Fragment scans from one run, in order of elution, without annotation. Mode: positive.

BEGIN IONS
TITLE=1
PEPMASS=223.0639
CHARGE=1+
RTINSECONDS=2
223.0638 47
200.9723 999
200.0169 66
198.9778 28
182.9619 112
178.1227 53
177.9565 594
174.9935 181
163.0390 37
159.9690 102
159.9461 126
156.9827 386
155.9748 929
153.9803 23
153.9592 94
149.0237 83
141.9586 129
138.9720 24
137.9642 191
132.9589 90
131.9744 40
125.9642 25
119.0492 57
114.9483 70
113.9638 127
102.9482 41
91.0542 22
58.0656 66
END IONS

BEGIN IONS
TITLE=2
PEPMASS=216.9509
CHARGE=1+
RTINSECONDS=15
216.9508 549
208.0125 21
207.9669 15
206.9663 92
206.0516 16
200.0233 24
198.9394 27
190.0024 20
189.9568 20
188.9557 122
188.0403 27
173.0922 38
172.0274 23
171.0306 18
170.0299 75
160.9610 29
160.0456 18
158.0811 22
142.0348 28
132.9659 29
120.9808 18
102.9703 106
102.0550 23
84.9598 999
84.0809 37
72.0811 20
70.0654 25
56.9653 17
END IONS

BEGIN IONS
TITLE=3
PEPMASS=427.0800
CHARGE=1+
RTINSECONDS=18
427.0743 103
367.0551 115
322.0524 80
321.0493 588
307.0332 442
297.0489 235
280.0410 83
279.0385 999
261.0280 488
250.9388 226
243.0176 591
234.9612 142
232.9284 485
219.0178 304
216.9510 118
214.9178 101
204.9334 78
201.0069 491
189.0067 81
182.9965 135
177.0070 132
170.9966 159
161.0122 100
158.9966 261
143.0015 156
116.9859 82
98.9753 161
84.9598 142
END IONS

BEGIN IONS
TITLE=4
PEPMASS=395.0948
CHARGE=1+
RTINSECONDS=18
395.0957 141
321.0497 65
312.0445 81
298.9496 48
287.9686 49
276.9541 55
258.9427 50
250.9388 386
246.9427 45
235.9630 51
234.9610 320
232.9283 999
222.9437 52
218.9491 76
216.9509 327
214.9177 232
204.9334 169
200.9378 52
186.9226 59
176.9387 86
158.9278 111
123.0553 161
102.9702 53
98.9753 51
97.0283 77
84.9599 331
84.0808 52
70.0655 44
END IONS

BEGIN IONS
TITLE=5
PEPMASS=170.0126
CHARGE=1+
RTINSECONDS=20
165.0071 398
156.0016 63
152.0706 124
146.9965 999
146.9618 63
146.0300 113
141.0407 175
130.0168 117
129.0201 102
128.9860 567
128.9508 76
128.0706 97
128.0192 469
126.0550 203
126.0302 113
125.0708 137
119.0016 162
113.0346 103
111.0442 70
110.9753 224
107.9599 74
100.9911 261
100.0757 238
100.0244 80
98.0601 59
88.9527 145
84.0445 62
56.9653 412
END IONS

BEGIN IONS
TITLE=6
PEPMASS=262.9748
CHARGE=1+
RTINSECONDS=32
262.9747 33
258.9708 12
257.9694 88
245.0910 13
240.9618 115
239.9590 999
232.0780 15
221.9480 29
218.0932 10
195.9691 49
183.9692 42
169.9899 27
167.9743 137
165.9587 96
164.0707 40
151.9794 91
150.9663 13
149.9637 190
115.0215 10
101.0597 24
90.9479 18
84.0809 16
73.0114 10
72.9373 44
70.0655 15
55.0552 11
END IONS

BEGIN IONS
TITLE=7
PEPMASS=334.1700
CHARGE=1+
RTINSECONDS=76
334.1743 39
309.9023 41
291.1175 41
229.1246 35
222.0957 137
221.0923 999
204.0658 37
203.1001 50
203.0812 190
201.0893 30
187.0748 34
176.0903 109
175.1078 100
175.0869 528
161.0600 37
158.0606 45
149.0603 49
135.0806 30
132.1029 32
130.0863 102
130.0651 43
123.0440 154
119.0861 35
114.1026 108
86.0965 564
74.0602 32
70.0654 31
67.0547 30
END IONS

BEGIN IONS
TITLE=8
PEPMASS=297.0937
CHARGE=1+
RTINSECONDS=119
297.0940 908
279.1707 11
275.0571 56
257.0468 80
250.9375 11
250.1910 11
239.0366 37
232.9278 10
197.1292 13
181.1055 136
180.1019 999
179.0004 19
160.9895 46
150.0913 14
123.0439 14
120.0809 15
118.0863 13
101.0598 53
86.0964 13
84.0812 18
83.0494 15
80.0497 97
72.0811 14
70.0654 19
55.0548 15
END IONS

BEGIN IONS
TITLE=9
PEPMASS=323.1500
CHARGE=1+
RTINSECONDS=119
323.1533 40
296.1951 14
279.1699 10
194.1120 71
193.1084 684
181.0971 10
175.0979 13
132.0561 54
131.0526 999
122.0712 42
103.0576 19
86.0965 23
84.0810 15
83.0493 110
74.9902 70
72.0811 16
70.0655 12
55.0548 18
END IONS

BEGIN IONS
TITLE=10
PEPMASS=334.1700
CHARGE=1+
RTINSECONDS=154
334.1729 999
317.2138 415
316.2842 350
316.1653 640
303.1678 577
281.1722 344
271.2050 503
269.1896 469
263.1632 591
253.1970 337
171.1168 419
166.0864 335
164.0702 374
159.1173 336
157.1013 358
148.0749 420
147.1166 599
143.0853 330
133.1011 516
131.0858 474
121.1012 438
119.0854 425
109.1015 378
107.0854 498
105.0699 388
95.0856 704
93.0699 470
81.0701 569
END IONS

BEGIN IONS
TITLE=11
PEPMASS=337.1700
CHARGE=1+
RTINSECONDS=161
319.1550 49
291.1697 27
273.1594 31
212.0927 20
201.1273 35
194.0813 61
183.1171 21
183.0847 101
182.0813 999
166.0864 90
165.0743 103
164.0708 938
161.0964 23
159.1171 24
154.0862 31
152.0709 23
150.0913 84
148.0757 64
136.0756 95
135.0802 20
126.0914 65
124.0758 96
122.0965 21
121.0649 20
95.0856 21
94.0652 23
83.0857 34
81.0701 23
END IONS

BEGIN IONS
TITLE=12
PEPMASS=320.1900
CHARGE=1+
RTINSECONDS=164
303.1649 73
293.1205 136
285.1229 74
267.1380 146
265.0892 63
261.1599 60
241.1222 138
241.0532 64
239.1067 127
214.1353 139
213.1276 57
196.0970 510
191.1066 123
186.1041 75
180.1022 44
174.0997 43
173.0963 284
168.1023 43
166.0863 81
148.0749 64
147.0805 191
134.0681 93
133.0649 999
126.0914 79
121.0648 61
108.0808 129
107.0491 57
83.0858 49
END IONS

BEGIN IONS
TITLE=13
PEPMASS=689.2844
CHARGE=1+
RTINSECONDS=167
592.3220 262
591.3182 593
589.3006 20
565.3029 48
469.2553 27
467.2368 96
466.2334 278
440.2217 47
345.1765 191
344.1731 999
343.1656 468
331.1631 51
329.1489 104
303.1702 54
299.1702 20
299.1385 163
287.1380 20
285.1594 26
273.1231 47
271.1430 44
180.1020 262
137.0599 20
126.0912 107
89.0599 47
86.0964 27
84.0813 22
83.0857 70
55.0548 25
END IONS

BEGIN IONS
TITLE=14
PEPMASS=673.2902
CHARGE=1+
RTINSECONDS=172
673.2913 120
549.2100 14
548.2066 37
470.2606 14
469.2576 31
468.2491 11
397.2119 11
381.1119 12
361.1740 11
345.1768 180
344.1732 999
343.1657 340
325.1541 18
285.1591 50
271.1440 30
180.1017 33
164.0706 14
132.0812 12
126.0915 23
83.0857 23
END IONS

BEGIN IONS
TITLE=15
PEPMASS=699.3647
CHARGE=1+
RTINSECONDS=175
362.1769 192
361.1738 999
204.0634 171
182.0810 17
180.1022 14
148.0734 22
89.0598 16
END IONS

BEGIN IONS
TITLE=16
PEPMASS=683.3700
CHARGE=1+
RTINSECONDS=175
362.1772 160
361.1739 999
346.1818 13
345.1791 59
327.1679 44
205.0670 12
204.0632 181
182.0810 60
180.1017 30
164.0706 37
148.0734 12
121.0649 11
102.0679 11
89.0598 40
86.0968 31
73.0288 13
END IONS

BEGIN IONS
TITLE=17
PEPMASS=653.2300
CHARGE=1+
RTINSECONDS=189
344.1665 175
343.1630 999
334.0656 105
333.0625 742
315.1666 30
303.1690 14
202.0838 13
180.1023 47
133.0858 18
89.0598 34
87.0440 14
73.0287 22
END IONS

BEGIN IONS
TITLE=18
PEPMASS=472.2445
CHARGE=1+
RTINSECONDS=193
472.2439 38
348.1634 60
347.1602 273
346.1473 12
304.1726 57
303.1696 288
181.1053 104
180.1019 999
168.0656 55
166.0862 15
124.0757 55
END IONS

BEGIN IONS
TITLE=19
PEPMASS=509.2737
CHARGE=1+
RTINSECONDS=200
509.2704 14
367.1653 11
306.1891 15
305.1853 71
294.1890 11
293.1856 64
275.1752 12
218.1014 13
217.0974 125
206.0812 30
181.1054 92
180.1019 999
171.0916 12
169.1054 13
168.1019 125
150.0909 12
145.0844 25
144.0808 280
126.0914 30
109.1013 12
108.0808 14
95.0854 12
93.0698 10
83.0856 15
END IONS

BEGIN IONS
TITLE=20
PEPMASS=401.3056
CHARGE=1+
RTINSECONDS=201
401.3100 534
384.3000 299
383.2945 999
383.2562 241
365.2840 238
251.1788 257
211.1481 272
197.1322 230
185.1328 253
175.1111 281
171.1171 363
169.1007 268
159.1171 420
157.1011 358
147.1170 393
145.1013 480
133.1014 379
129.0910 310
121.1013 276
119.0855 361
111.0806 220
109.1012 320
107.0856 429
105.0699 290
95.0855 533
93.0699 358
83.0856 246
81.0701 582
END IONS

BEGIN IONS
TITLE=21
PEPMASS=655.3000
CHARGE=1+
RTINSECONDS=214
350.1111 159
349.1083 999
348.1323 11
330.1868 101
329.1833 576
303.1686 23
269.1141 57
247.1314 16
180.1022 92
148.0733 10
89.0597 42
73.0287 22
END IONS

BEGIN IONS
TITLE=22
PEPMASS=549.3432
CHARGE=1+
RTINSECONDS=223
549.3430 272
426.2715 31
425.2671 115
424.2594 68
301.1860 180
300.1824 999
299.1750 401
285.1595 21
241.1695 14
227.1544 31
126.0914 10
END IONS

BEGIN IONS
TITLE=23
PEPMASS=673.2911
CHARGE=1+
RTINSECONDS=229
382.1147 154
381.1119 747
332.2792 26
306.1880 16
305.1853 96
299.1382 68
181.1054 103
180.1021 999
168.1023 20
167.0945 17
126.0914 32
89.0600 18
END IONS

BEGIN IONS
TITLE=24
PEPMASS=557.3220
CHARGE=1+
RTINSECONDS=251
305.1856 16
294.1887 125
293.1855 730
276.1785 14
275.1752 89
266.1458 33
265.1432 248
248.1360 133
247.1327 877
230.1261 13
229.1224 94
219.1383 35
205.1223 14
201.1273 32
182.0808 24
181.1058 17
180.1019 162
169.1054 88
168.1019 999
150.0912 83
149.0961 16
147.1169 15
137.0595 14
135.0804 16
126.0914 36
108.0808 110
95.0856 15
81.0702 18
END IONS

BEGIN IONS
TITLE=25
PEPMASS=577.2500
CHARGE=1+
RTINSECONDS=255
294.1890 27
293.1854 168
286.0788 158
285.0754 999
277.2158 21
275.1757 11
191.0343 48
184.0317 32
183.0289 429
181.1052 11
180.1019 190
169.1052 21
168.1020 230
166.0222 35
165.0183 513
150.0913 19
140.0683 25
121.1014 12
121.0651 37
108.0807 28
107.0855 20
107.0497 15
END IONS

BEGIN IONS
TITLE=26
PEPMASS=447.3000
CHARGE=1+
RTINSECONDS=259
429.2961 662
411.2846 703
393.2779 381
353.2489 606
281.2260 875
187.1476 362
175.1116 521
173.1325 495
171.1169 395
159.1167 590
157.1014 435
149.0234 400
147.1172 614
145.1013 449
139.0750 362
135.1170 575
135.0802 396
133.1011 639
131.0855 364
123.1169 392
121.1012 830
119.0856 476
109.1013 905
107.0856 713
105.0698 423
95.0856 999
93.0701 380
81.0701 719
END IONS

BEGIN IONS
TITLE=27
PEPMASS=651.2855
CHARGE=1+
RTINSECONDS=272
651.2838 158
526.1990 36
473.1937 30
472.1900 100
401.1154 24
388.1322 22
377.1158 50
366.1191 168
365.1162 999
360.1089 45
359.1056 210
348.1088 43
347.1054 221
334.1295 18
333.1260 113
331.1083 18
329.0944 50
321.1251 39
319.1099 26
317.0957 18
305.0935 41
303.1135 21
293.0946 41
252.0319 68
240.0314 20
181.1053 49
180.1021 462
108.0808 21
END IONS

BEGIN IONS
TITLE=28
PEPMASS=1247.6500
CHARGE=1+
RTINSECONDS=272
1201.0154 15
877.4924 17
652.2876 169
651.2845 387
526.2013 20
472.1892 110
401.1127 13
399.1049 12
377.1174 50
366.1190 139
365.1161 999
364.1229 16
360.1098 19
359.1062 202
348.1075 16
347.1062 166
333.1251 67
321.1252 14
293.0931 14
209.9630 12
180.1021 372
END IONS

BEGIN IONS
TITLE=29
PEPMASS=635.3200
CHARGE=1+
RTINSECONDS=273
635.3192 318
510.2264 209
485.3033 46
463.3257 35
462.3205 128
456.2166 117
444.3055 36
385.1444 77
373.2740 84
367.1553 235
357.2792 99
355.2621 48
350.1470 149
349.1438 999
349.1017 40
344.1452 45
343.1421 579
332.1428 103
331.1406 686
242.0699 46
224.0598 201
218.0580 51
180.1024 261
164.0477 260
159.1173 38
140.0684 376
89.0598 85
81.0703 45
END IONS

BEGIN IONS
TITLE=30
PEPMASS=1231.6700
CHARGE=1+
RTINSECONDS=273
814.6885 25
674.2849 26
628.5787 20
615.5283 21
510.2273 101
456.2170 43
455.7401 22
430.2106 23
429.2088 86
412.2027 31
411.1975 151
390.9789 20
386.1490 30
385.1440 100
368.1603 38
367.1543 277
364.2330 20
350.1479 130
349.1436 999
334.1022 19
331.1330 129
299.2202 24
242.0697 20
224.0600 80
202.0841 33
119.8886 19
70.0759 17
64.0466 17
END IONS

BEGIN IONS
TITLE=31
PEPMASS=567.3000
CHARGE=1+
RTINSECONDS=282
567.3051 62
443.2265 68
442.2226 203
355.2620 36
328.1727 50
327.1677 348
245.1174 43
217.1234 13
203.1071 29
203.0874 116
202.0839 999
184.0726 27
180.1017 67
165.0913 16
148.0733 249
145.1014 14
133.1007 13
126.0914 18
123.1168 14
121.1015 27
119.0859 15
109.1016 33
95.0856 52
93.0701 16
89.0597 12
81.0701 12
75.0266 38
59.0610 39
END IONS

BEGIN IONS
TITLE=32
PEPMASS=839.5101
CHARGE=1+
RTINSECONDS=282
713.0611 11
452.2259 15
448.2247 17
447.2183 126
446.2068 12
445.2048 15
444.1911 15
443.1874 53
430.2125 157
429.2087 680
428.2011 43
427.1924 37
426.1855 11
413.1747 13
412.2012 218
411.1984 999
410.1859 72
409.1822 197
408.1745 12
407.1661 49
395.1664 17
365.1925 11
363.1773 51
361.1604 17
357.2787 13
180.1013 36
149.1326 14
135.1169 17
END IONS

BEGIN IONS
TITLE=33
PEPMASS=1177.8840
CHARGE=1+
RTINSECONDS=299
375.2892 66
358.2821 190
357.2789 999
340.2717 22
339.2682 111
321.2571 36
275.2003 22
261.1844 19
247.1690 32
243.2106 35
229.1949 25
221.1537 37
215.1795 52
203.1795 17
201.1637 18
195.1378 41
189.1637 28
181.1223 21
175.1480 35
163.1481 20
161.1325 27
149.1325 29
147.1167 24
135.1167 39
121.1011 19
109.1011 16
95.0855 20
81.0700 24
END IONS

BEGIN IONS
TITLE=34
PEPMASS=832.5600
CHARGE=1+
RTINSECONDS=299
490.3904 13
441.2802 75
440.2772 313
423.2697 48
422.2666 216
380.2275 13
379.2242 52
300.2607 186
299.2574 999
269.2663 11
268.2629 60
216.0634 22
198.0525 16
155.0103 47
123.1166 13
111.1171 10
109.1012 16
97.1011 13
95.0855 25
85.1011 12
83.0856 16
81.0700 21
71.0858 20
69.0702 18
62.0605 243
57.0704 20
END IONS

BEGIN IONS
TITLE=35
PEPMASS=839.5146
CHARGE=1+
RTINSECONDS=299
465.2172 62
452.2240 48
448.2096 66
447.2105 251
446.2070 618
445.2036 539
430.2117 197
429.2083 866
428.1984 69
427.1916 181
426.1803 108
425.1770 97
413.3046 54
412.2014 247
411.1981 999
410.1901 52
409.1813 181
395.2961 86
373.2740 21
358.2823 37
357.2789 162
355.2626 74
180.1027 33
147.1176 33
135.1163 27
109.1013 43
95.0853 40
81.0700 50
END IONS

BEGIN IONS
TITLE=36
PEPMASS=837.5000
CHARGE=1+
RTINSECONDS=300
486.2310 21
463.2154 39
447.2071 32
446.2066 332
445.2035 999
443.1955 22
429.2047 12
428.1974 27
427.1917 47
426.1818 51
425.1768 121
411.1996 12
409.2024 11
357.2790 46
END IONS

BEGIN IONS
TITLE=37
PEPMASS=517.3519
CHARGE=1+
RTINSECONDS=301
517.3477 999
500.3480 50
499.3391 152
465.3004 30
447.3436 31
391.2224 25
339.2510 114
332.2191 25
243.1020 43
187.1117 27
180.1015 26
159.1165 35
149.0957 37
147.1165 31
140.0682 50
135.1164 31
123.1166 30
121.1009 41
119.0853 41
109.1010 73
107.0853 35
95.0856 55
93.0697 33
83.0855 28
81.0698 39
69.0701 32
67.0544 28
57.0704 58
END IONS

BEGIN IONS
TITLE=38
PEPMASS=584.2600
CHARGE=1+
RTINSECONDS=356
584.2629 38
300.1420 118
299.1384 999
297.1229 15
287.1342 46
286.1307 254
285.1233 16
284.1150 10
283.2823 30
282.2768 32
281.2942 13
271.1434 30
271.1073 40
269.1035 24
227.1178 53
226.1095 10
224.1077 14
213.1023 14
211.0862 24
89.0600 25
73.0286 13
END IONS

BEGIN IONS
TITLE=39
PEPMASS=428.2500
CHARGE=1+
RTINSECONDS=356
411.3628 52
356.4300 26
287.1780 111
247.0743 57
233.0599 55
231.8392 25
219.0444 100
205.0288 119
180.9929 26
176.9975 43
175.9774 30
163.9712 27
162.9809 34
162.9689 228
144.9822 596
135.1163 25
123.1163 39
121.9662 999
109.1011 40
103.9556 86
95.0859 47
89.0596 36
87.0441 43
83.0858 25
81.0702 46
73.0286 38
69.0703 53
57.0703 26
END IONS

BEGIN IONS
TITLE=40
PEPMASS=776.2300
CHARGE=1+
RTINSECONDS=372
726.9572 28
430.0899 49
429.0887 200
373.0813 104
372.1032 117
371.1021 288
360.0282 133
359.0283 500
356.0693 281
355.0699 934
341.0194 41
303.0190 44
300.0608 157
299.0611 941
297.0813 138
286.0099 31
285.0095 527
281.0509 144
268.9790 35
239.0950 99
227.0230 28
225.0428 226
224.0634 39
223.0637 349
167.0555 267
149.0447 175
91.0574 999
73.0471 515
END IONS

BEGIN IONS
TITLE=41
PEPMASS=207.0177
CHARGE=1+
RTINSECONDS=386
184.0013 172
166.0980 103
165.9910 79
165.1141 200
156.9909 37
149.0705 43
133.9747 277
124.0865 25
115.9641 999
88.0396 23
83.0605 37
81.0736 18
79.0927 15
73.0651 624
59.0496 115
57.0342 25
END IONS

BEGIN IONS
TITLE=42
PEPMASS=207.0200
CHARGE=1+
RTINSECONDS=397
184.0019 164
166.0977 59
165.9910 110
165.1140 118
156.9909 63
149.0712 60
133.9746 245
124.0867 22
116.9722 16
116.0529 20
115.9642 999
89.0594 15
88.0394 18
86.8956 13
83.0602 22
79.1055 11
74.0684 19
73.0651 427
59.0496 82
END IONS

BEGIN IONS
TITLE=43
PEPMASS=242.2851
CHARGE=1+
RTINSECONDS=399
242.2844 58
201.9756 222
196.9705 123
178.9598 999
160.9490 84
160.1026 11
132.9668 153
128.9591 46
116.9717 19
114.9563 388
71.0860 14
57.9352 13
57.0705 31
END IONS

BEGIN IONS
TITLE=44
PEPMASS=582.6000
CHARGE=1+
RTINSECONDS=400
538.5369 53
537.5392 293
386.9085 36
310.3101 39
308.2908 31
300.3089 52
299.3051 275
283.2819 236
282.3047 41
282.2780 999
281.2947 460
280.2626 39
89.0599 38
73.0287 25
END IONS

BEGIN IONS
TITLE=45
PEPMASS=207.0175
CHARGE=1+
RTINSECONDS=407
184.0022 153
166.0978 70
165.9909 96
165.1134 122
156.9906 64
149.0708 75
148.0872 25
138.9795 13
133.9748 290
124.0871 26
118.9493 11
116.0532 12
115.9642 999
89.0598 12
88.0395 16
87.0440 10
73.0652 326
59.0496 57
57.0340 14
END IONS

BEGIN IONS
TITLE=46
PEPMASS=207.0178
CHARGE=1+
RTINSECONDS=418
190.0985 15
184.0019 113
166.0974 98
165.9913 85
165.1138 178
164.1189 17
156.9911 71
150.0661 29
149.0714 71
149.0599 56
148.0873 21
146.0959 13
144.9822 53
133.9747 288
131.1069 26
124.0869 95
123.9644 59
121.9663 68
116.0530 14
115.9641 999
89.0599 18
88.0393 20
84.9457 12
83.0605 15
74.0684 12
73.0651 403
59.0497 58
57.0340 12
END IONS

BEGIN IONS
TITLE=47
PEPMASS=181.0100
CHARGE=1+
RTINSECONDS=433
171.9771 11
164.0818 45
148.9616 30
140.9959 144
140.0815 20
139.9879 856
139.0979 35
138.1024 31
125.9723 48
121.0646 11
117.9809 43
116.9719 999
115.9647 17
114.9564 24
100.1121 13
98.9612 103
57.9353 34
END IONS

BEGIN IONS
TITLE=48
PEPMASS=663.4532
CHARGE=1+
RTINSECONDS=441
607.3914 257
605.1146 72
551.3272 328
496.2697 136
495.2671 999
439.2036 433
393.8514 84
383.1410 306
327.0793 95
307.1103 73
182.8988 71
57.0705 249
END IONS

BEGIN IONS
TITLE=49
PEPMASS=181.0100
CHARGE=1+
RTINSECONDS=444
171.9778 16
164.0820 51
163.0860 11
148.9619 40
140.9960 181
140.0817 35
139.9879 942
139.0972 62
139.0876 11
138.1028 46
125.9721 69
121.0648 55
117.9805 23
116.9720 999
114.9567 20
100.1123 60
98.9612 99
98.0602 15
97.0761 13
83.0858 39
57.9354 51
END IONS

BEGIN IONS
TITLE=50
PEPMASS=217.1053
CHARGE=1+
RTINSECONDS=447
217.1046 999
195.0017 225
194.9516 189
194.0178 216
193.0034 564
192.9536 171
192.9372 43
176.1179 46
176.0935 52
174.1022 52
153.9383 46
135.0923 32
123.0908 32
107.9668 211
90.9768 164
80.9481 310
62.9824 56
END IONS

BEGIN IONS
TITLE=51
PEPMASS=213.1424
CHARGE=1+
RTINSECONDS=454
213.1418 739
208.2039 27
206.2314 23
197.1102 54
196.1312 31
195.1323 50
191.0242 108
190.9872 47
190.9374 40
190.0037 131
189.0086 32
179.0992 33
172.9480 33
171.9432 638
148.9271 727
145.0425 193
131.0273 37
130.9672 25
130.9162 105
129.0479 97
127.9532 999
102.9631 24
95.0858 22
89.0599 36
88.0757 166
64.0162 507
62.9822 39
END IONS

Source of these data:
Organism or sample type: Rattus norvegicus
Acquired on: Q Exactive
Preparation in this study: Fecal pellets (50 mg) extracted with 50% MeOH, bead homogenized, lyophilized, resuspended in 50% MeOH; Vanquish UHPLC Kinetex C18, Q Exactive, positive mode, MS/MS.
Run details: material: feces
Title: ONR RatStudy
